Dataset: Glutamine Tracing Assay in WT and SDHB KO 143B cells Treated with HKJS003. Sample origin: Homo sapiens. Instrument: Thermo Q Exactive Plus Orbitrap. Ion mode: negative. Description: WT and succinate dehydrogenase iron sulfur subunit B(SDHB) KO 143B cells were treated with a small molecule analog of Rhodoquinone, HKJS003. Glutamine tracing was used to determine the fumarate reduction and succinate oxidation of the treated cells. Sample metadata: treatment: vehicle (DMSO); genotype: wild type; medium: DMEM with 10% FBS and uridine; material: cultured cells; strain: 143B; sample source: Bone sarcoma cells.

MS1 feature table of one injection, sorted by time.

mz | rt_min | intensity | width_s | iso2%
144.110 | 7.91 | 1.1e5 | 33 | -
164.071 | 7.91 | 1.1e5 | 16 | -
180.989 | 7.91 | 1.0e5 | 27 | -
119.047 | 7.91 | 9.8e4 | 7 | -
265.121 | 7.91 | 9.4e4 | 4 | -
256.120 | 7.91 | 9.3e4 | 13 | -
285.111 | 7.91 | 8.9e4 | 13 | -
249.109 | 7.91 | 8.3e4 | 10 | -
312.122 | 7.91 | 8.1e4 | 4 | -
295.103 | 7.91 | 7.8e4 | 7 | -
293.137 | 7.91 | 6.8e4 | 9 | -
136.039 | 7.91 | 6.6e4 | 9 | -
284.127 | 7.91 | 6.4e4 | 6 | -
268.085 | 7.91 | 5.7e4 | 7 | -
430.157 | 7.93 | 3.8e5 | 7 | -
178.061 | 7.93 | 3.2e5 | 14 | -
203.093 | 7.93 | 3.1e5 | 27 | -
547.170 | 7.93 | 2.9e5 | 19 | -
211.073 | 7.93 | 2.7e5 | 14 | -
200.057 | 7.93 | 2.4e5 | 14 | -
135.019 | 7.93 | 2.3e5 | 13 | -
177.041 | 7.93 | 2.0e5 | 14 | -
219.088 | 7.93 | 1.6e5 | 24 | -
172.070 | 7.93 | 1.5e5 | 13 | -
180.077 | 7.93 | 1.5e5 | 14 | -
201.089 | 7.93 | 1.5e5 | 10 | -
115.029 | 7.93 | 1.4e5 | 11 | -
215.093 | 7.93 | 1.4e5 | 13 | -
108.044 | 7.93 | 1.3e5 | 26 | -
189.041 | 7.93 | 1.3e5 | 11 | -
239.140 | 7.93 | 1.3e5 | 33 | -
122.071 | 7.93 | 1.2e5 | 7 | -
119.043 | 7.93 | 1.2e5 | 7 | -
124.039 | 7.93 | 9.7e4 | 24 | -
96.044 | 7.93 | 9.6e4 | 18 | -
123.038 | 7.93 | 9.2e4 | 7 | -
124.014 | 7.93 | 8.9e4 | 7 | -
221.068 | 7.93 | 7.6e4 | 14 | -
213.149 | 7.93 | 7.3e4 | 13 | -
190.081 | 7.93 | 6.3e4 | 6 | -
238.073 | 7.94 | 7.4e4 | 10 | -
499.148 | 7.94 | 6.7e4 | 24 | -
546.173 | 7.94 | 6.4e4 | 20 | -
150.030 | 7.95 | 3.6e5 | 19 | -
120.019 | 7.95 | 3.6e5 | 14 | -
135.030 | 7.95 | 3.5e5 | 14 | -
117.020 | 7.95 | 3.1e5 | 6 | -
76.003 | 7.95 | 2.9e5 | 9 | -
132.019 | 7.95 | 2.9e5 | 14 | -
164.082 | 7.95 | 2.9e5 | 37 | -
135.067 | 7.95 | 2.4e5 | 14 | -
203.057 | 7.95 | 2.2e5 | 13 | -
211.083 | 7.95 | 2.2e5 | 14 | -
155.035 | 7.95 | 2.2e5 | 13 | -
185.046 | 7.95 | 1.9e5 | 11 | -
162.030 | 7.95 | 1.7e5 | 19 | -
149.035 | 7.95 | 1.6e5 | 11 | -
146.046 | 7.95 | 1.5e5 | 11 | -
135.038 | 7.95 | 1.4e5 | 7 | -
118.045 | 7.95 | 1.3e5 | 11 | -
164.065 | 7.95 | 1.3e5 | 13 | -
154.086 | 7.95 | 1.3e5 | 23 | -
84.027 | 7.95 | 1.2e5 | 9 | -
167.057 | 7.95 | 1.2e5 | 16 | -
131.043 | 7.95 | 1.2e5 | 7 | -
129.030 | 7.95 | 1.2e5 | 14 | -
312.047 | 7.95 | 1.1e5 | 7 | -
186.067 | 7.95 | 9.7e4 | 11 | -
217.084 | 7.95 | 9.6e4 | 13 | -
192.041 | 7.95 | 7.7e4 | 6 | -
271.103 | 7.96 | 1.0e5 | 9 | -
165.077 | 7.98 | 2.8e5 | 33 | -
123.030 | 7.98 | 1.7e5 | 14 | -
187.073 | 7.98 | 1.7e5 | 13 | -
139.984 | 7.98 | 1.6e5 | 16 | -
197.083 | 7.98 | 1.3e5 | 10 | -
137.071 | 7.98 | 1.2e5 | 10 | -
180.041 | 7.98 | 1.1e5 | 7 | -
115.050 | 7.98 | 1.1e5 | 14 | -
206.068 | 7.98 | 9.5e4 | 10 | -
229.073 | 7.98 | 9.1e4 | 13 | -
153.066 | 7.98 | 8.5e4 | 7 | -
417.189 | 7.98 | 6.9e4 | 17 | -
463.094 | 7.98 | 6.4e4 | 16 | -
228.100 | 7.98 | 6.0e4 | 3 | -
119.034 | 8.00 | 3.5e5 | 28 | -
282.252 | 8.00 | 6.4e4 | 44 | -
228.990 | 8.00 | 5.7e4 | 4 | -
411.165 | 8.01 | 6.9e4 | 13 | -
162.077 | 8.03 | 2.7e5 | 30 | -
104.024 | 8.03 | 2.7e5 | 14 | -
98.035 | 8.03 | 2.5e5 | 17 | -
169.097 | 8.03 | 2.2e5 | 11 | -
100.998 | 8.03 | 2.1e5 | 7 | -
153.030 | 8.03 | 1.8e5 | 37 | -
94.040 | 8.03 | 1.7e5 | 9 | -
72.992 | 8.03 | 1.7e5 | 13 | -
93.045 | 8.03 | 1.6e5 | 13 | -
174.041 | 8.03 | 1.2e5 | 9 | -
139.014 | 8.03 | 1.2e5 | 10 | -
112.003 | 8.03 | 1.1e5 | 10 | -
141.066 | 8.03 | 9.8e4 | 13 | -
117.068 | 8.03 | 8.9e4 | 7 | -
238.994 | 8.03 | 5.9e4 | 10 | -
310.115 | 8.03 | 3.3e5 | 7 | -
310.126 | 8.03 | 2.8e5 | 8 | -
359.120 | 8.03 | 1.2e5 | 13 | -
349.162 | 8.03 | 7.5e4 | 10 | -
559.205 | 8.03 | 6.7e4 | 9 | -
192.988 | 8.05 | 2.8e5 | 13 | -
316.117 | 8.05 | 2.7e5 | 13 | -
99.044 | 8.05 | 1.1e5 | 29 | -
144.066 | 8.05 | 7.8e4 | 9 | -
140.034 | 8.05 | 7.5e4 | 6 | -
397.115 | 8.05 | 6.3e4 | 11 | -
211.134 | 8.05 | 6.0e4 | 7 | -
436.159 | 8.05 | 2.4e5 | 11 | -
319.091 | 8.05 | 2.2e5 | 13 | -
346.127 | 8.05 | 1.1e5 | 13 | -
428.215 | 8.05 | 1.1e5 | 14 | -
513.199 | 8.05 | 1.1e5 | 9 | -
693.263 | 8.05 | 8.5e4 | 10 | -
143.034 | 8.07 | 3.0e5 | 30 | -
125.000 | 8.07 | 2.3e5 | 10 | -
181.026 | 8.07 | 1.9e5 | 11 | -
334.126 | 8.07 | 1.3e5 | 10 | -
228.064 | 8.07 | 1.1e5 | 9 | -
300.086 | 8.07 | 7.2e4 | 11 | -
307.115 | 8.07 | 7.0e4 | 16 | -
442.125 | 8.07 | 6.9e4 | 9 | -
230.019 | 8.08 | 1.2e5 | 9 | -
549.176 | 8.08 | 6.6e4 | 13 | -
152.995 | 8.10 | 2.9e5 | 13 | -
125.023 | 8.10 | 1.4e5 | 26 | -
83.013 | 8.10 | 1.1e5 | 17 | -
305.125 | 8.10 | 1.1e5 | 9 | -
282.092 | 8.10 | 8.1e4 | 11 | -
295.043 | 8.10 | 7.5e4 | 9 | -
376.138 | 8.10 | 6.7e4 | 10 | -
238.128 | 8.10 | 6.2e4 | 29 | -
237.050 | 8.10 | 6.1e4 | 7 | -
256.085 | 8.10 | 9.9e4 | 17 | -
89.013 | 8.12 | 4.0e5 | 13 | -
155.035 | 8.12 | 4.0e5 | 8 | -
96.055 | 8.12 | 3.9e5 | 24 | -
158.035 | 8.12 | 3.7e5 | 7 | -
159.030 | 8.12 | 3.7e5 | 23 | -
142.040 | 8.12 | 3.6e5 | 7 | -
243.100 | 8.12 | 3.6e5 | 3 | -
199.062 | 8.12 | 3.5e5 | 13 | -
237.089 | 8.12 | 3.5e5 | 4 | -
158.071 | 8.12 | 3.4e5 | 10 | -
230.105 | 8.12 | 3.4e5 | 3 | -
211.073 | 8.12 | 3.4e5 | 23 | -
204.089 | 8.12 | 3.3e5 | 23 | -
255.100 | 8.12 | 3.2e5 | 3 | -
182.047 | 8.12 | 3.1e5 | 8 | -
239.105 | 8.12 | 3.1e5 | 5 | -
151.050 | 8.12 | 3.1e5 | 41 | -
169.051 | 8.12 | 3.1e5 | 23 | -
176.057 | 8.12 | 2.9e5 | 10 | -
110.043 | 8.12 | 2.8e5 | 21 | -
241.084 | 8.12 | 2.8e5 | 4 | -
185.046 | 8.12 | 2.7e5 | 13 | -
242.105 | 8.12 | 2.7e5 | 3 | -
229.084 | 8.12 | 2.7e5 | 3 | -
199.073 | 8.12 | 2.6e5 | 7 | -
224.094 | 8.12 | 2.6e5 | 3 | -
213.078 | 8.12 | 2.5e5 | 24 | -
172.051 | 8.12 | 2.5e5 | 7 | -
226.073 | 8.12 | 2.4e5 | 3 | -
240.089 | 8.12 | 2.3e5 | 4 | -
223.073 | 8.12 | 2.3e5 | 4 | -
218.104 | 8.12 | 2.2e5 | 28 | -
220.084 | 8.12 | 2.2e5 | 3 | -
232.084 | 8.12 | 2.2e5 | 3 | -
227.104 | 8.12 | 2.2e5 | 3 | -
115.029 | 8.12 | 2.1e5 | 6 | -
252.100 | 8.12 | 2.1e5 | 4 | -
325.126 | 8.12 | 2.1e5 | 10 | -
217.073 | 8.12 | 2.0e5 | 7 | -
269.116 | 8.12 | 2.0e5 | 4 | -
244.084 | 8.12 | 1.9e5 | 18 | -
267.100 | 8.12 | 1.9e5 | 4 | -
230.068 | 8.12 | 1.7e5 | 4 | -
147.055 | 8.12 | 1.7e5 | 6 | -
258.100 | 8.12 | 1.6e5 | 11 | -
281.116 | 8.12 | 1.6e5 | 4 | -
239.069 | 8.12 | 1.5e5 | 4 | -
222.078 | 8.12 | 1.5e5 | 4 | -
238.084 | 8.12 | 1.5e5 | 4 | -
249.089 | 8.12 | 1.4e5 | 4 | -
226.110 | 8.12 | 1.4e5 | 3 | -
227.068 | 8.12 | 1.4e5 | 5 | -
403.195 | 8.12 | 1.3e5 | 14 | -
264.100 | 8.12 | 1.3e5 | 4 | -
236.095 | 8.12 | 1.3e5 | 4 | -
234.100 | 8.12 | 1.3e5 | 4 | -
268.096 | 8.12 | 1.3e5 | 3 | -
169.086 | 8.12 | 1.3e5 | 23 | -
254.105 | 8.12 | 1.3e5 | 4 | -
259.095 | 8.12 | 1.2e5 | 6 | -
97.028 | 8.12 | 1.2e5 | 20 | -
199.133 | 8.12 | 1.2e5 | 34 | -
271.095 | 8.12 | 1.1e5 | 7 | -
99.008 | 8.12 | 1.1e5 | 37 | -
265.085 | 8.12 | 1.1e5 | 4 | -
224.058 | 8.12 | 1.1e5 | 4 | -
270.111 | 8.12 | 1.1e5 | 4 | -
228.052 | 8.12 | 1.0e5 | 4 | -
280.095 | 8.12 | 1.0e5 | 4 | -
250.085 | 8.12 | 1.0e5 | 6 | -
253.217 | 8.12 | 9.8e4 | 53 | -
309.122 | 8.12 | 9.6e4 | 4 | -
229.073 | 8.12 | 9.6e4 | 7 | -
241.121 | 8.12 | 9.3e4 | 4 | -
244.120 | 8.12 | 9.0e4 | 4 | -
263.105 | 8.12 | 8.8e4 | 4 | -
221.104 | 8.12 | 8.6e4 | 4 | -
252.089 | 8.12 | 8.6e4 | 4 | -
232.120 | 8.12 | 8.6e4 | 4 | -
266.080 | 8.12 | 8.5e4 | 6 | -
269.080 | 8.12 | 8.5e4 | 4 | -
262.085 | 8.12 | 8.2e4 | 6 | -
321.122 | 8.12 | 8.2e4 | 4 | -
666.280 | 8.13 | 1.7e5 | 7 | -
346.068 | 8.13 | 6.5e4 | 7 | -
464.179 | 8.14 | 2.6e5 | 18 | -
304.071 | 8.14 | 2.3e5 | 11 | -
331.132 | 8.14 | 1.9e5 | 10 | -
299.259 | 8.14 | 6.2e4 | 29 | -
246.076 | 8.14 | 5.8e4 | 7 | -
346.056 | 8.15 | 4.3e5 | 11 | -
408.172 | 8.15 | 1.0e5 | 8 | -
638.214 | 8.15 | 8.9e4 | 8 | -
225.061 | 8.17 | 2.6e5 | 26 | -
194.083 | 8.17 | 2.2e5 | 10 | -
256.085 | 8.17 | 1.2e5 | 6 | -
111.044 | 8.17 | 1.1e5 | 8 | -
288.076 | 8.17 | 7.5e4 | 4 | -
227.992 | 8.17 | 5.9e4 | 4 | -
584.239 | 8.17 | 5.7e4 | 8 | -
402.165 | 8.17 | 1.0e5 | 8 | -
555.155 | 8.17 | 9.5e4 | 8 | -
556.174 | 8.17 | 8.4e4 | 7 | -
528.108 | 8.17 | 6.5e4 | 7 | -
152.011 | 8.19 | 3.3e5 | 4 | -
176.082 | 8.19 | 2.2e5 | 26 | -
220.060 | 8.19 | 1.1e5 | 3 | -
427.127 | 8.19 | 1.1e5 | 12 | -
382.048 | 8.19 | 9.9e4 | 10 | -
283.095 | 8.19 | 8.6e4 | 4 | -
310.106 | 8.19 | 7.9e4 | 4 | -
248.115 | 8.19 | 6.9e4 | 4 | -
502.176 | 8.20 | 1.5e5 | 10 | -
278.982 | 8.20 | 7.2e4 | 13 | -
392.158 | 8.20 | 6.2e4 | 18 | -
168.043 | 8.21 | 3.5e5 | 14 | -
383.100 | 8.21 | 2.5e5 | 10 | -
136.990 | 8.21 | 2.2e5 | 44 | -
165.019 | 8.21 | 2.1e5 | 20 | -
326.131 | 8.21 | 1.5e5 | 21 | -
464.141 | 8.21 | 1.2e5 | 8 | -
340.122 | 8.21 | 1.2e5 | 11 | -
209.094 | 8.21 | 1.1e5 | 7 | -
305.065 | 8.21 | 1.1e5 | 10 | -
153.091 | 8.21 | 1.0e5 | 6 | -
447.126 | 8.21 | 1.0e5 | 8 | -
257.240 | 8.21 | 9.3e4 | 43 | -
250.095 | 8.21 | 7.3e4 | 4 | -
424.072 | 8.21 | 6.1e4 | 14 | -
465.137 | 8.24 | 4.2e5 | 9 | -
221.077 | 8.24 | 2.2e5 | 8 | -
286.061 | 8.24 | 2.0e5 | 9 | -
222.074 | 8.24 | 1.5e5 | 9 | -
273.111 | 8.24 | 8.6e4 | 4 | -
311.296 | 8.24 | 7.3e4 | 4 | -
256.121 | 8.24 | 7.3e4 | 4 | -
286.106 | 8.24 | 6.8e4 | 4 | -
245.079 | 8.24 | 6.0e4 | 14 | -
219.064 | 8.26 | 3.6e5 | 11 | -
156.056 | 8.26 | 2.8e5 | 13 | -
150.078 | 8.26 | 2.1e5 | 14 | -
105.063 | 8.26 | 1.7e5 | 10 | -
172.142 | 8.26 | 1.7e5 | 33 | -
207.088 | 8.26 | 1.5e5 | 8 | -
188.093 | 8.26 | 1.2e5 | 17 | -
364.092 | 8.26 | 1.2e5 | 10 | -
257.079 | 8.26 | 1.2e5 | 12 | -
196.054 | 8.26 | 1.1e5 | 13 | -
227.068 | 8.26 | 1.1e5 | 12 | -
298.142 | 8.26 | 9.2e4 | 3 | -
452.137 | 8.26 | 9.0e4 | 18 | -
321.123 | 8.26 | 8.7e4 | 8 | -
241.121 | 8.26 | 8.5e4 | 4 | -
238.073 | 8.26 | 8.4e4 | 4 | -
245.116 | 8.26 | 8.3e4 | 4 | -
665.070 | 8.26 | 8.1e4 | 8 | -
89.055 | 8.29 | 3.7e5 | 14 | -
87.039 | 8.29 | 3.1e5 | 13 | -
146.058 | 8.29 | 2.9e5 | 14 | -
153.078 | 8.29 | 2.9e5 | 13 | -
125.003 | 8.29 | 2.9e5 | 13 | -
277.088 | 8.29 | 2.7e5 | 10 | -
108.011 | 8.29 | 2.7e5 | 16 | -
133.064 | 8.29 | 2.2e5 | 16 | -
104.024 | 8.29 | 2.0e5 | 6 | -
199.073 | 8.29 | 1.8e5 | 7 | -
514.153 | 8.29 | 1.8e5 | 14 | -
361.073 | 8.29 | 1.5e5 | 11 | -
114.035 | 8.29 | 1.3e5 | 6 | -
106.980 | 8.29 | 1.3e5 | 8 | -
150.071 | 8.29 | 1.2e5 | 14 | -
136.065 | 8.29 | 8.1e4 | 7 | -
335.096 | 8.29 | 7.7e4 | 18 | -
271.228 | 8.29 | 7.3e4 | 34 | -
327.123 | 8.29 | 7.2e4 | 23 | -
363.069 | 8.29 | 6.9e4 | 6 | -
299.149 | 8.29 | 6.8e4 | 4 | -
263.105 | 8.29 | 6.3e4 | 4 | -
226.092 | 8.29 | 6.0e4 | 4 | -
227.129 | 8.29 | 5.7e4 | 4 | -
146.064 | 8.31 | 4.3e5 | 14 | -
787.118 | 8.31 | 3.3e5 | 11 | -
815.184 | 8.31 | 2.7e5 | 8 | -
193.064 | 8.31 | 2.6e5 | 17 | -
115.920 | 8.31 | 2.4e5 | 13 | -
123.998 | 8.31 | 1.6e5 | 10 | -
188.994 | 8.31 | 1.5e5 | 10 | -
320.124 | 8.31 | 1.2e5 | 21 | -
226.085 | 8.31 | 1.2e5 | 4 | -
77.027 | 8.31 | 1.0e5 | 13 | -
286.978 | 8.31 | 9.4e4 | 13 | -
285.271 | 8.31 | 8.4e4 | 60 | -
446.067 | 8.31 | 7.9e4 | 14 | -
298.066 | 8.31 | 6.7e4 | 8 | -
313.175 | 8.31 | 6.3e4 | 7 | -
260.115 | 8.31 | 6.1e4 | 4 | -
375.951 | 8.31 | 5.7e4 | 10 | -
240.120 | 8.31 | 5.6e4 | 7 | -
292.096 | 8.31 | 5.5e4 | 4 | -
486.088 | 8.31 | 7.8e4 | 11 | -
516.148 | 8.31 | 7.6e4 | 11 | -
496.180 | 8.31 | 6.2e4 | 17 | -
152.131 | 8.33 | 4.2e5 | 14 | -
103.034 | 8.33 | 2.3e5 | 17 | -
480.203 | 8.33 | 2.1e5 | 17 | -
103.047 | 8.33 | 2.0e5 | 14 | -
343.109 | 8.33 | 1.8e5 | 15 | -
141.030 | 8.33 | 1.6e5 | 31 | -
474.132 | 8.33 | 1.1e5 | 17 | -
210.031 | 8.33 | 1.1e5 | 14 | -
207.004 | 8.33 | 1.1e5 | 11 | -
507.151 | 8.33 | 1.1e5 | 16 | -
199.133 | 8.33 | 1.0e5 | 6 | -
363.161 | 8.33 | 9.3e4 | 20 | -
221.155 | 8.33 | 8.5e4 | 7 | -
280.106 | 8.33 | 7.2e4 | 4 | -
568.156 | 8.34 | 5.5e4 | 16 | -
131.083 | 8.36 | 3.3e5 | 60 | -
100.932 | 8.36 | 1.8e5 | 16 | -
212.057 | 8.36 | 1.4e5 | 6 | -
192.052 | 8.36 | 1.4e5 | 10 | -
169.086 | 8.36 | 1.1e5 | 21 | -
235.075 | 8.36 | 1.1e5 | 14 | -
315.044 | 8.36 | 9.9e4 | 17 | -
326.038 | 8.36 | 9.8e4 | 24 | -
256.121 | 8.36 | 8.0e4 | 4 | -
254.105 | 8.36 | 8.0e4 | 4 | -
297.973 | 8.36 | 7.8e4 | 6 | -
298.142 | 8.36 | 7.3e4 | 4 | -
242.068 | 8.36 | 7.2e4 | 4 | -
270.100 | 8.36 | 6.5e4 | 4 | -
298.106 | 8.36 | 6.1e4 | 4 | -
280.132 | 8.36 | 6.1e4 | 3 | -
239.068 | 8.36 | 6.1e4 | 4 | -
196.077 | 8.38 | 4.3e5 | 11 | -
129.031 | 8.38 | 4.1e5 | 7 | -
273.000 | 8.38 | 1.2e5 | 14 | -
313.072 | 8.38 | 1.1e5 | 7 | -
318.088 | 8.38 | 1.1e5 | 7 | -
155.070 | 8.38 | 1.0e5 | 11 | -
236.073 | 8.38 | 6.6e4 | 10 | -
266.089 | 8.38 | 5.7e4 | 10 | -
134.071 | 8.40 | 4.2e5 | 24 | -
466.124 | 8.40 | 3.6e5 | 7 | -
113.034 | 8.40 | 3.6e5 | 13 | -
228.089 | 8.40 | 3.5e5 | 3 | -
107.037 | 8.40 | 2.9e5 | 10 | -
169.051 | 8.40 | 2.6e5 | 18 | -
177.041 | 8.40 | 2.6e5 | 6 | -
118.004 | 8.40 | 2.3e5 | 6 | -
185.046 | 8.40 | 2.1e5 | 6 | -
137.046 | 8.40 | 1.9e5 | 14 | -
84.019 | 8.40 | 1.9e5 | 11 | -
172.051 | 8.40 | 1.9e5 | 8 | -
141.066 | 8.40 | 1.8e5 | 4 | -
218.104 | 8.40 | 1.8e5 | 6 | -
215.093 | 8.40 | 1.8e5 | 16 | -
176.082 | 8.40 | 1.6e5 | 13 | -
